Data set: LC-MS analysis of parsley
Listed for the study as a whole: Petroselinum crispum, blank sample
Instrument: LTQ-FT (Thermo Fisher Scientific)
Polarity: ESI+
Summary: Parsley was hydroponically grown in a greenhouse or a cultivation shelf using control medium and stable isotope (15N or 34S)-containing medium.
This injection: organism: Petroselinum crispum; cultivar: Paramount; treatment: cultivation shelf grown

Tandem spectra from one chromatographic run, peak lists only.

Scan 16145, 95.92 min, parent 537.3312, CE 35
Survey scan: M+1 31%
182.1953 7
240.0451 6
267.2567 20
281.2179 33
293.3109 6
297.2847 14
298.8354 4
311.1942 100
351.0936 4
363.2966 4
367.2314 4
373.3820 8
390.4513 5
391.3391 22
408.4175 5
423.1700 4
449.2823 7
474.7316 7
477.3389 10
479.3336 8
491.2160 14
493.2213 4
495.4819 6
501.2474 7
505.3284 6
518.3938 18
519.4041 45
520.4203 11

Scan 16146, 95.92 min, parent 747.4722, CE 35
369.2973 5
381.4012 3
403.2425 17
458.4400 5
531.7408 3
535.5086 12
545.4390 6
547.3815 4
575.4588 9
591.4681 4
601.5685 8
603.4044 4
606.6950 3
613.7197 5
617.0767 5
618.6845 5
630.8514 10
631.7689 10
658.9932 4
685.9058 6
687.6537 10
701.3964 4
703.4847 8
711.5915 7
712.6453 6
715.8596 4
729.4615 100
730.5242 12

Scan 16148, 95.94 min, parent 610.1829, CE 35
220.9782 3
267.0281 20
281.1364 12
285.0349 4
355.1597 100
371.1651 7
415.1794 5
493.5393 3
549.4799 9
551.5729 4
563.4445 4
573.5166 8
577.1384 5
591.4359 26
592.3853 12

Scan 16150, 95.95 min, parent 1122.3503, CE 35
349.3745 11
502.4045 11
627.5511 11
639.8983 13
644.5753 13
666.2586 16
680.2075 9
736.4775 15
758.2410 19
776.7620 9
778.0405 46
790.0213 55
805.7791 9
847.2677 17
878.1769 56
890.2937 89
891.3973 14
915.7687 11
970.2327 17
985.3770 11
990.2139 100
1031.5310 15
1033.9463 11
1076.5767 14
1077.8372 11
1085.4615 11
1093.6067 13
1103.9670 33

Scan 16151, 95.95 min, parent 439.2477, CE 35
237.1505 4
239.0862 4
251.1514 5
267.0355 5
307.2824 3
323.2712 15
335.3291 4
349.3879 10
351.3795 10
361.2295 10
363.3319 6
365.3293 3
377.3869 6
379.3593 100
381.2562 7
383.0505 4
391.3176 5
392.7036 5
393.4188 7
395.2894 22
403.2107 4
407.2203 6
409.2412 7
411.3185 6
421.3229 45
422.2875 10

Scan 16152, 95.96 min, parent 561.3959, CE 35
283.0766 13
311.0685 10
329.1797 11
331.3698 16
333.3066 13
339.2825 11
357.3055 21
371.1402 11
387.0787 10
389.3911 38
403.4571 31
431.4848 10
447.3783 48
473.3418 15
486.3315 10
487.2452 15
498.7985 11
499.5966 15
502.9684 10
515.5118 12
516.8791 10
517.5546 18
525.6058 13
529.2780 93
530.3542 10
542.8774 67
543.5137 100
544.3343 10

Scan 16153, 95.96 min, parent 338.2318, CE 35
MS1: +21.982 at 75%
137.0113 4
235.1429 100
320.3198 12
321.3314 7

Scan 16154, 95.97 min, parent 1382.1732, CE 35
958.7452 45
1116.2152 96
1165.5496 21
1221.8831 46
1264.5947 36
1364.8367 100

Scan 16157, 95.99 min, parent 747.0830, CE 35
374.1592 8
443.1904 7
507.3307 14
530.4670 9
532.7407 7
542.6824 12
547.2989 8
548.7214 9
575.5816 8
601.6140 9
603.5959 12
613.8765 8
617.5339 9
631.5831 19
647.7148 8
671.5209 12
672.5849 8
688.6416 15
690.6384 10
700.7582 8
702.5399 12
703.8605 11
711.0103 13
712.5974 9
718.6500 9
728.6223 89
729.5400 100
730.6147 12

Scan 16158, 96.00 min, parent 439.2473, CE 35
237.2488 4
251.2719 3
267.1502 5
293.2027 4
307.2151 5
323.1620 15
333.2650 4
335.3093 4
337.2937 3
348.8528 3
351.3353 14
361.3069 10
363.3750 6
365.3077 4
377.2808 8
379.2817 100
381.3662 7
383.2888 3
391.3399 7
393.3440 9
395.3104 20
403.3879 3
407.3868 5
409.2559 5
411.3571 7
421.3080 48
422.3102 5

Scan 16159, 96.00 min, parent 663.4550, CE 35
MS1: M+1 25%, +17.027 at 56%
319.1779 7
332.3806 7
341.3717 5
411.4400 6
447.3475 8
461.2237 8
463.3250 11
495.4772 7
533.4463 15
535.4631 6
551.4279 50
575.5906 15
587.6962 12
589.5352 8
591.4013 5
596.4056 5
601.5815 8
603.7234 16
605.5530 40
607.4998 100
617.2488 19
619.2162 11
627.8099 6
632.5862 7
634.7272 6
644.7525 25
645.6095 54
663.4509 16

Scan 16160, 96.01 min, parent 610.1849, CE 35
221.1411 6
267.0711 22
281.0155 10
284.9279 6
355.1232 100
371.0404 8
549.3478 7
551.3010 3
553.5449 3
563.3954 5
573.4044 5
574.3182 5
591.4131 17
592.4533 14

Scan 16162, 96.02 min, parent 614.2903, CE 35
323.1943 11
325.0317 12
355.0732 13
357.2665 32
358.1105 33
361.9540 11
393.3668 14
395.3096 14
411.3773 11
481.3503 10
497.4486 12
508.9502 14
511.3843 14
539.2936 14
540.0225 10
546.2327 18
550.4794 14
553.4966 32
554.4908 12
555.3079 11
567.7565 35
568.6846 17
569.3964 11
578.3751 24
583.9431 11
595.4163 100
596.5342 88
597.4058 34

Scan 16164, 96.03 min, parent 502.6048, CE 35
323.1580 3
410.4470 11
421.3647 4
428.3791 9
442.5073 4
453.0680 6
459.1011 7
471.3689 3
484.4277 41
485.3701 100

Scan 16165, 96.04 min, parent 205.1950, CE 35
80.9947 5
95.0506 20
107.0884 7
109.0953 26
120.9933 19
123.0478 11
135.0167 41
149.1061 100
163.0821 12
169.1646 4
177.0826 6
187.0696 15

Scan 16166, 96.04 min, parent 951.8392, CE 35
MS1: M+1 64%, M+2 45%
405.3669 5
409.2439 7
431.3325 9
510.1233 4
600.6219 4
646.0221 4
674.1911 3
683.9858 4
697.1114 12
697.7487 15
698.4910 4
700.8185 3
805.0455 4
831.8818 4
891.8246 4
915.5730 3
919.8386 10
933.5805 12
934.9099 8
935.9194 100

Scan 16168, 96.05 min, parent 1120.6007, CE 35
355.3770 16
453.5061 14
543.2687 16
575.1606 14
747.1451 30
780.5179 14
791.7296 17
818.7021 29
858.2555 45
867.5275 13
875.8059 27
913.6362 15
950.4280 20
979.0581 40
990.5228 28
991.9263 56
1001.7445 17
1017.6074 20
1019.8811 42
1030.4929 18
1034.1084 21
1048.5713 29
1057.6038 16
1059.8894 17
1061.4309 59
1074.4729 45
1087.0195 16
1102.9385 100

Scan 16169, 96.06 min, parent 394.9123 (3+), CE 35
209.0265 5
223.2205 9
268.2684 6
280.2233 5
281.1694 6
291.1921 9
293.0973 10
297.3636 6
302.4182 10
307.1160 15
320.1942 5
333.2673 10
334.4482 13
335.3395 27
337.2557 24
340.1921 5
348.2365 45
349.3556 22
351.2930 9
358.3430 10
359.3459 9
362.2261 5
363.2282 14
365.1986 10
366.4285 10
375.4085 7
376.4502 64
377.3900 100

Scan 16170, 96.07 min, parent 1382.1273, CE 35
646.7919 75
879.4917 33
1091.5170 30
1334.3218 36
1345.1973 100

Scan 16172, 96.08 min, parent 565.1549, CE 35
271.0511 100
403.1391 5
433.0966 40
505.5095 7
507.4781 4
529.5224 7
546.4033 13
547.3680 22
548.3160 4

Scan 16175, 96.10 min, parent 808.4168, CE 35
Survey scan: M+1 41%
419.3114 11
446.5436 10
483.3549 18
496.4011 14
500.4735 26
501.4284 25
516.2823 17
533.4462 10
540.3472 9
558.5490 38
560.7095 11
576.4166 12
584.6497 14
594.4010 11
612.4893 47
630.6354 17
646.2259 15
661.0869 11
669.4932 15
670.5413 12
687.5440 15
705.6684 19
715.5500 32
733.3699 32
746.6604 16
772.6181 15
789.4474 20
790.5727 100

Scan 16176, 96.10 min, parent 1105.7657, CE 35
362.9320 10
435.4128 50
451.2612 44
463.4338 13
524.3092 12
567.4886 99
591.3853 22
621.6693 21
655.3564 100
659.5814 12
706.1486 35
752.7856 14
766.8885 13
821.5417 17
833.4430 25
855.6976 36
863.5424 18
874.8638 13
899.1185 22
919.8783 15
947.9324 24
1003.3665 33
1010.9557 25
1064.8406 12
1069.6506 16
1086.3440 21
1087.1555 27
1088.0093 40

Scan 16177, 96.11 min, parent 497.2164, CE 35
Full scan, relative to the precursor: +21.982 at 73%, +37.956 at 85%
148.9711 65
166.9625 14
184.0853 21
230.9969 10
237.2011 7
248.9244 46
251.2005 7
293.2698 7
296.3067 10
297.2887 7
325.1741 17
331.1162 25
339.3682 9
349.2022 42
395.3994 9
396.8835 22
407.2800 9
409.3463 12
421.2791 7
423.3200 13
437.1445 19
439.4417 25
451.2584 11
453.2502 11
465.3539 8
478.3729 84
479.4818 100
480.4695 6

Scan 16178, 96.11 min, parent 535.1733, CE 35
229.2321 23
253.2425 13
307.2377 14
345.1490 15
353.2832 14
363.2777 22
371.3871 17
377.1807 16
402.4710 22
404.8995 15
418.3604 15
421.3190 18
435.3606 15
441.7305 18
445.3138 16
447.2896 27
461.4283 12
473.4891 15
475.3716 64
476.5358 18
477.5388 42
488.9831 12
491.3696 25
499.5139 14
503.3549 25
504.2029 13
516.4411 100
517.4834 96

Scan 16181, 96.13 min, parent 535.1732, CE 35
229.1315 24
285.0336 15
307.2365 25
319.2715 28
321.2145 20
351.1325 15
363.3417 17
365.2785 17
377.3876 33
403.4116 34
408.2391 18
421.3327 16
435.3909 15
447.4010 42
473.5396 29
475.1342 65
476.4201 39
477.4797 63
485.1937 26
488.4443 15
489.5234 32
491.3536 17
501.5153 18
502.8576 30
515.9244 21
516.5294 84
517.4579 100
518.4316 25

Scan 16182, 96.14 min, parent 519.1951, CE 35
271.1887 5
371.2703 100
372.2755 6
461.4517 4
487.2488 8
500.5995 6
501.4289 7

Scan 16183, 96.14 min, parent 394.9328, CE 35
190.9993 6
208.9212 6
222.9633 6
237.2097 7
249.1406 5
255.1192 7
265.2040 7
291.2527 12
293.3254 7
302.3348 8
306.2994 5
307.2823 13
319.0406 6
321.3316 6
335.3136 24
337.3541 17
348.3439 32
349.2597 19
351.2949 6
358.6882 8
359.4095 6
362.3415 13
363.1942 7
365.4263 5
366.3797 8
367.4356 8
376.4270 64
377.3963 100

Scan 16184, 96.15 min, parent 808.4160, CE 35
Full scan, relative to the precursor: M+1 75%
414.3180 13
445.5475 9
483.4464 18
499.2476 19
500.5170 16
501.5199 35
517.2682 10
538.6270 10
541.6260 11
558.4055 33
568.5477 13
584.5860 10
586.3387 15
601.3860 16
612.5748 38
630.5205 29
652.6732 11
671.6077 12
679.3033 9
687.5216 40
705.5932 10
715.4531 31
733.5778 39
746.7426 20
761.7610 9
772.5196 29
789.8121 47
790.5734 100

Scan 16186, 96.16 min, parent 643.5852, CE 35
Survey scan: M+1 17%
277.1097 11
313.0361 9
345.2844 8
367.4230 8
371.1149 9
373.2739 9
375.1141 9
383.3464 10
387.3815 8
391.0660 9
407.7946 8
409.4059 11
434.4386 13
447.5335 9
455.4225 8
469.0602 11
513.4655 10
553.6481 8
579.8592 16
583.0513 18
597.5290 13
598.6835 14
599.6475 16
611.4052 19
615.5385 9
625.1249 100
625.8422 27
626.5449 13

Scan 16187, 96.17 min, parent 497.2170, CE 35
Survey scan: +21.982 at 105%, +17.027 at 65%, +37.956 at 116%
149.0453 100
166.8464 17
183.9681 23
230.9778 18
248.9814 99
251.2427 10
277.3231 7
295.2095 14
309.1530 15
323.1988 9
331.1902 40
349.1770 83
353.3520 16
368.3648 9
396.9614 16
409.2367 15
423.2760 21
437.3669 14
439.1866 13
451.3792 21
455.7097 16
461.4332 8
465.2542 20
467.4819 9
469.2089 12
478.4318 94
479.4239 86
481.5240 9

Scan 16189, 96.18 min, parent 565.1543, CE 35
271.1515 100
335.3081 5
393.0718 5
427.2309 3
433.1810 60
435.3107 3
477.4863 3
490.4662 4
505.4026 5
507.5568 6
529.4632 5
533.3461 4
546.3775 20
547.4619 20
548.6285 3

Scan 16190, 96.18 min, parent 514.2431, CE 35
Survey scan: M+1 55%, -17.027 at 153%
209.1925 3
251.0889 3
266.9955 3
283.2026 3
346.2582 3
369.3733 3
373.4016 3
379.3740 4
387.3797 4
397.2213 4
398.3548 4
415.4050 4
423.3047 3
424.2508 3
442.4185 4
447.3779 4
453.4889 7
455.4132 7
465.3257 3
467.5110 5
478.4843 4
483.3727 3
485.3312 5
486.3464 4
495.4393 26
496.5089 41
497.2803 100

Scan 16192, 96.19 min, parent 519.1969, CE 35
271.1606 5
371.2671 100
372.2839 6
431.1352 3
461.3607 5
487.1959 3
500.4805 5
501.4494 7

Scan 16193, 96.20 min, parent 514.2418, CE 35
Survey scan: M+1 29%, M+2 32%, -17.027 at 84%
325.3278 3
371.1086 4
415.4755 3
447.3052 3
451.2847 6
455.4069 4
464.7028 4
481.4597 5
483.4969 5
495.5096 27
497.0518 100
497.6990 3
499.2440 3

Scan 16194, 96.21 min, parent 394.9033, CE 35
165.0407 5
203.2612 5
223.2191 6
237.1511 4
251.2225 4
255.2627 5
265.2437 5
278.3327 4
280.8410 5
293.2654 5
295.2474 5
307.1158 5
321.2848 6
334.3327 10
335.2872 20
336.2683 9
337.1934 16
338.1876 4
348.2145 44
349.3000 21
350.2638 4
352.3967 5
362.1936 7
363.2716 8
366.3889 11
367.4430 13
376.3369 56
377.2750 100

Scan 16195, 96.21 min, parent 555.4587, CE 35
195.2079 4
209.1044 4
223.1809 5
227.1938 9
273.2237 100
291.1419 18
295.2424 5
303.1830 37
309.2218 4
367.2527 5
371.4153 6
383.3395 10
405.3662 4
425.4127 4
437.2381 4
441.3612 4
443.4449 4
457.4974 4
471.6622 8
495.4153 5
497.4480 5
509.4269 9
519.6860 5
523.3550 6
527.4597 5
536.4414 6
537.4653 42
538.6616 6

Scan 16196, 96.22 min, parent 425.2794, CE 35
167.0665 5
193.0627 6
195.0960 5
237.1613 6
251.2703 7
253.2612 14
263.1142 7
265.2352 6
295.3201 7
297.2945 17
309.3049 5
311.1662 5
314.1550 5
323.3489 7
327.3712 6
337.1472 10
341.0068 6
351.2584 10
364.3871 7
365.2950 22
367.1432 34
379.3359 20
380.2795 6
381.3891 7
393.1438 6
397.2475 7
405.2408 5
407.3646 100

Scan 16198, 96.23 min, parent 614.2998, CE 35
282.3358 16
283.2733 18
310.7244 17
357.0727 25
358.1536 17
359.2266 33
369.3508 18
409.1644 20
421.2958 16
439.4432 19
441.4124 24
467.4485 19
483.4041 16
485.5096 37
501.4201 17
553.4362 27
555.3032 31
564.3998 21
567.3723 18
570.0840 17
576.5564 18
578.4457 36
581.3266 18
582.3896 17
583.3751 32
595.5038 91
596.4669 100
597.4811 66

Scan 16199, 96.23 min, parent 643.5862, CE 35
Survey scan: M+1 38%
271.2239 13
353.1635 10
365.1716 17
372.4472 12
390.3536 13
391.2560 13
392.1401 12
429.5168 11
475.2853 15
497.4709 15
509.5703 11
529.5891 11
541.3297 20
543.6137 13
557.4167 10
581.2310 14
582.7997 12
583.4958 19
585.6367 21
597.4986 22
599.5419 17
600.6751 17
607.1752 18
611.6053 10
624.7958 59
625.5936 100
626.6380 25
629.2923 14

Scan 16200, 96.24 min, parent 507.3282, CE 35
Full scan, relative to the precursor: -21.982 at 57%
177.0769 14
178.1398 9
243.0806 15
251.1729 9
281.2163 10
287.0792 10
327.3182 9
354.9526 8
377.2432 8
381.2587 79
382.3934 8
391.4217 13
407.3417 20
415.4133 10
419.4013 23
421.3516 94
422.3851 12
433.4261 9
435.2549 11
445.8486 9
447.2820 42
448.3467 20
449.2712 40
451.7247 9
461.2685 13
463.4427 14
488.5858 36
489.4202 100

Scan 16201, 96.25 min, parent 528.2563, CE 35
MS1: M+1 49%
429.4307 3
467.5381 8
468.5516 4
497.2307 100
509.4203 17
510.5259 17

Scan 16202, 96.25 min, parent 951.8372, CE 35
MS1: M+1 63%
431.2380 11
449.1627 6
465.2408 4
603.6003 4
626.5825 3
697.6009 30
698.5418 4
701.7773 4
710.6992 4
729.6484 3
787.9673 3
843.4479 3
851.7908 3
888.2730 5
907.6880 4
918.9799 3
933.6208 6
935.1787 24
935.9711 100

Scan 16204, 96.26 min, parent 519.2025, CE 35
271.2053 5
371.2678 100
372.2730 6
500.7536 4
501.5214 5

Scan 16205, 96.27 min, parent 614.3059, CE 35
355.2396 15
356.1279 23
357.2235 31
358.1489 25
371.2099 11
419.3715 11
422.9959 12
425.3039 15
453.3391 13
469.3984 11
497.5623 16
502.5908 12
539.3428 13
541.2991 12
551.5182 11
553.5822 12
554.6678 29
555.5541 19
564.1960 15
567.8123 34
568.8892 16
570.6591 18
577.4203 17
582.4234 12
586.7253 21
595.4709 100
596.4512 92
597.3328 42

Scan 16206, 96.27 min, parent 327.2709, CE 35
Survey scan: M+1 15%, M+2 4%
109.0163 3
111.0747 5
128.9951 9
131.0676 3
143.0862 5
155.0119 6
168.9557 4
198.0963 4
199.0584 9
200.0852 5
213.1308 9
214.1045 7
227.0645 8
228.1345 7
249.1331 11
250.3111 6
268.3288 5
271.2715 5
281.0784 4
282.2643 5
284.2147 5
285.3063 5
291.2446 7
292.3608 4
299.3253 5
300.3014 6
309.2481 87
310.2927 100

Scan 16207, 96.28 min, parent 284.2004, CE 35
129.9668 23
155.9929 27
157.0661 100
158.1537 11
161.1128 5
168.0660 9
170.0512 6
172.1420 6
181.9464 10
183.1946 5
184.0859 10
185.0771 22
186.0808 27
198.1261 10
199.1100 12
200.1215 25
213.1306 5
214.1337 7
228.2597 7
241.0787 4
242.1784 8
248.2199 11
254.1999 11
256.2239 63
265.3255 4
266.2097 45
267.1579 18
269.2203 6

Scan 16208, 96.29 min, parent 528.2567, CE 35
207.0129 4
467.4038 13
485.4850 5
497.2524 100
509.4564 12
510.4686 12

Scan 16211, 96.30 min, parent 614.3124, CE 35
267.2598 17
283.3313 17
299.1788 20
356.1746 23
357.1921 39
358.1403 34
359.3015 31
363.3403 19
367.3361 19
425.4095 20
466.5441 18
483.2159 27
508.7493 20
525.4833 26
539.5421 21
553.3403 39
554.4705 20
555.5425 22
564.5189 18
567.5641 31
568.8945 33
577.5982 28
582.2169 22
583.4222 26
585.6747 17
595.5069 100
596.4042 100
597.2354 92

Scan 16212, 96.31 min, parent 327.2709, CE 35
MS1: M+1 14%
97.0389 3
108.9601 3
110.9995 4
128.9226 8
131.0278 4
143.0317 6
155.0560 5
198.1333 7
199.1972 14
200.0904 4
213.1443 6
214.2121 5
227.1019 8
228.1155 7
249.1335 8
250.2563 6
267.0759 4
268.3017 3
271.2040 4
281.1985 6
282.2012 5
284.2871 6
285.2748 9
291.2623 4
299.2647 4
300.2879 5
309.3002 86
310.2662 100

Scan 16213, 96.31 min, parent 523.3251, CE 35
184.1534 20
227.2534 8
279.0083 9
289.3306 7
293.3435 10
299.2678 7
309.3409 9
325.0162 10
351.3667 10
355.1887 7
379.1097 6
393.3874 13
406.4137 16
407.4180 7
431.2219 8
435.4335 9
437.4058 10
448.7429 8
461.7142 13
463.4625 33
465.4070 32
471.3141 7
479.2978 15
486.0446 7
487.2280 11
504.4125 68
505.3503 100
506.1614 39

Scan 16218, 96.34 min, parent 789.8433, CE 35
307.3219 8
311.2109 11
417.4271 25
536.1127 12
549.4383 10
551.4792 12
561.6614 10
563.6121 20
600.1313 15
601.8777 14
621.5944 10
629.5722 16
641.4989 9
659.8156 11
672.0684 10
699.4218 9
701.4520 10
706.8182 10
717.4903 10
724.9422 8
729.6400 23
733.4116 15
743.1937 10
758.7242 14
759.5714 9
771.5848 100
772.7058 16
784.2555 10
